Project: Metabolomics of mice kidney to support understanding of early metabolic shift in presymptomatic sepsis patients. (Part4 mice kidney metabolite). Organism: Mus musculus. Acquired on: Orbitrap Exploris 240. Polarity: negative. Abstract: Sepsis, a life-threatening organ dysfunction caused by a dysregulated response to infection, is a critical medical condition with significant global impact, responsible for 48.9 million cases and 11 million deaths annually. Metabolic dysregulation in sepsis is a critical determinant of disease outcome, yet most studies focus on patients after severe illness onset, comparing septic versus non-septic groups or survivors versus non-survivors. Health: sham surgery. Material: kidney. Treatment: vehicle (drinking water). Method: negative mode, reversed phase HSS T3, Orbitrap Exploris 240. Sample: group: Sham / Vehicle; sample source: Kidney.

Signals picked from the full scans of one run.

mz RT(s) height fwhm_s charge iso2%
219.845 6 2.1e5 15 - -
221.842 7 1.4e5 16 - -
257.819 7 6.6e4 12 - -
203.886 8 1.1e5 15 - -
163.847 10 2.6e5 12 - -
213.915 10 1.6e5 14 - -
159.897 10 6.0e4 15 - -
197.808 11 1.4e5 11 - -
148.879 11 1.2e5 12 - -
195.811 11 1.1e5 11 - -
169.925 11 8.5e4 18 - -
255.822 11 7.2e4 11 - -
123.878 12 1.0e5 12 - -
165.844 12 9.2e4 12 - -
122.894 12 6.2e4 15 - -
161.850 12 2.8e5 12 - -
129.867 12 1.5e5 14 - -
228.846 12 7.9e4 11 - -
242.887 12 7.2e4 11 - -
199.805 12 5.9e4 11 - -
187.874 13 2.0e5 11 - -
219.863 13 1.7e5 12 - -
238.875 13 9.9e4 11 - -
143.884 13 8.3e4 13 - -
145.881 13 6.9e4 12 - -
211.918 14 4.7e5 18 - -
167.928 15 2.5e5 18 - -
123.902 15 1.8e5 41 - -
189.871 15 1.2e5 12 - -
213.873 15 9.6e4 13 - -
148.919 17 6.8e4 52 - -
348.859 17 2.4e5 45 - -
656.715 18 3.3e5 10 1 13
465.787 18 2.4e5 15 - -
197.940 18 1.1e5 36 - -
170.941 19 3.2e5 45 - -
180.900 19 3.2e5 17 - -
511.793 19 2.5e5 11 1 8
326.830 19 1.9e5 6 1 35
308.864 19 1.9e5 5 - -
144.943 19 1.8e5 10 - -
461.795 19 1.4e5 22 - -
611.718 19 1.3e5 6 1 23
170.871 19 1.2e5 37 - -
554.720 19 1.2e5 6 1 44
362.875 19 1.1e5 9 1 -
416.797 19 1.0e5 16 1 33
188.933 19 9.6e4 11 - -
274.859 19 9.4e4 44 - -
482.790 19 8.4e4 6 1 67
232.931 19 8.1e4 19 - -
298.835 19 7.7e4 6 - -
654.720 19 7.7e4 9 1 -
210.885 19 7.0e4 17 - -
121.913 19 6.5e4 10 - -
509.797 19 6.0e4 9 - -
100.954 19 6.0e4 10 - -
98.907 19 3.3e5 7 - -
344.866 19 2.8e5 11 1 -
307.856 19 2.7e5 12 - -
136.910 19 2.3e5 9 - -
239.903 19 1.9e5 33 - -
494.790 19 1.8e5 7 1 35
463.794 19 1.4e5 46 - -
453.786 19 1.1e5 16 1 -
498.785 19 8.9e4 12 1 -
262.859 19 7.7e4 4 - -
335.862 19 7.6e4 6 - -
128.878 19 7.4e4 19 - -
316.870 19 6.4e4 4 1 36
189.932 19 5.9e4 11 - -
136.863 20 3.6e5 20 - -
154.947 20 1.8e5 41 - -
126.881 20 1.3e5 18 - -
100.905 20 1.1e5 6 - -
349.868 20 1.1e5 6 - -
182.897 20 1.0e5 14 - -
466.791 20 8.7e4 12 - -
334.864 20 8.0e4 5 - -
200.933 20 7.9e4 38 - -
199.936 20 7.1e4 27 - -
138.907 20 6.8e4 9 - -
270.866 20 6.0e4 11 - -
196.941 21 1.1e5 38 - -
232.764 21 9.2e4 17 - -
143.935 22 1.7e5 53 - -
146.931 22 6.8e4 17 - -
346.865 22 5.9e4 30 - -
159.869 22 1.0e5 20 - -
234.761 23 7.7e4 15 - -
334.838 24 1.0e5 21 - -
172.868 24 8.2e4 18 - -
138.860 24 5.9e4 18 - -
157.872 25 4.1e5 21 - -
178.880 25 7.3e4 19 - -
68.996 28 3.3e5 4 - -
231.871 29 8.3e4 59 - -
68.996 33 3.4e5 5 - -
315.864 33 1.1e5 47 - -
116.929 36 2.6e5 10 - -
